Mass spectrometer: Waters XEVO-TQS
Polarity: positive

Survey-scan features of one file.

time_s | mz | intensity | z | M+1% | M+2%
714 | 612.733 | 1.3e7 | - | - | -
715 | 90.899 | 1.3e7 | - | - | -
718 | 750.856 | 1.6e7 | - | - | -
719 | 535.287 | 1.5e7 | - | - | -
720 | 750.536 | 1.4e7 | - | - | -
720 | 305.636 | 1.3e7 | - | - | -
721 | 833.935 | 1.4e7 | - | - | -
723 | 751.048 | 1.3e7 | - | - | -
728 | 750.984 | 1.6e7 | - | - | -
736 | 331.431 | 1.5e7 | - | - | -
739 | 750.408 | 1.3e7 | - | - | -
740 | 460.209 | 1.6e7 | - | - | -
747 | 305.636 | 1.3e7 | - | - | -
755 | 687.043 | 1.3e7 | - | - | -
756 | 459.953 | 1.4e7 | - | - | -
758 | 831.247 | 1.3e7 | - | - | -
759 | 760.649 | 1.3e7 | - | - | -
759 | 334.759 | 1.3e7 | - | - | -
764 | 91.091 | 1.3e7 | - | - | -
766 | 401.772 | 1.4e7 | - | - | -
767 | 516.469 | 1.5e7 | - | - | -
773 | 331.431 | 1.6e7 | - | - | -
773 | 516.533 | 1.4e7 | - | - | -
773 | 750.856 | 1.3e7 | - | - | -
779 | 760.457 | 1.3e7 | - | - | -
781 | 570.490 | 1.4e7 | - | - | -
784 | 760.777 | 1.3e7 | - | - | -
788 | 387.627 | 1.3e7 | - | - | -
792 | 334.759 | 1.3e7 | - | - | -
794 | 90.899 | 1.3e7 | - | - | -
797 | 180.570 | 1.6e7 | - | - | -
800 | 760.905 | 1.3e7 | - | - | -
800 | 460.401 | 1.3e7 | - | - | -
801 | 268.449 | 1.3e7 | - | - | -
803 | 401.772 | 1.4e7 | - | - | -
804 | 181.146 | 1.6e7 | - | - | -
804 | 687.043 | 1.4e7 | - | - | -
812 | 760.841 | 1.4e7 | - | - | -
813 | 834.063 | 1.6e7 | - | - | -
819 | 140.311 | 1.4e7 | - | - | -
827 | 305.636 | 1.4e7 | - | - | -
828 | 331.431 | 2.1e7 | - | - | -
829 | 180.506 | 1.3e7 | - | - | -
831 | 460.081 | 1.4e7 | - | - | -
833 | 388.587 | 1.3e7 | - | - | -
837 | 459.953 | 1.4e7 | - | - | -
838 | 268.449 | 1.3e7 | - | - | -
839 | 760.777 | 1.3e7 | - | - | -
841 | 180.634 | 1.5e7 | - | - | -
846 | 570.490 | 1.3e7 | - | - | -
848 | 90.899 | 1.3e7 | - | - | -
850 | 91.155 | 1.3e7 | - | - | -
858 | 387.627 | 1.3e7 | - | - | -
858 | 516.533 | 1.3e7 | - | - | -
863 | 569.850 | 1.3e7 | - | - | -
864 | 760.841 | 1.3e7 | - | - | -
865 | 331.431 | 1.4e7 | - | - | -
875 | 91.155 | 1.4e7 | - | - | -
878 | 609.213 | 1.3e7 | - | - | -
883 | 834.127 | 1.3e7 | - | - | -
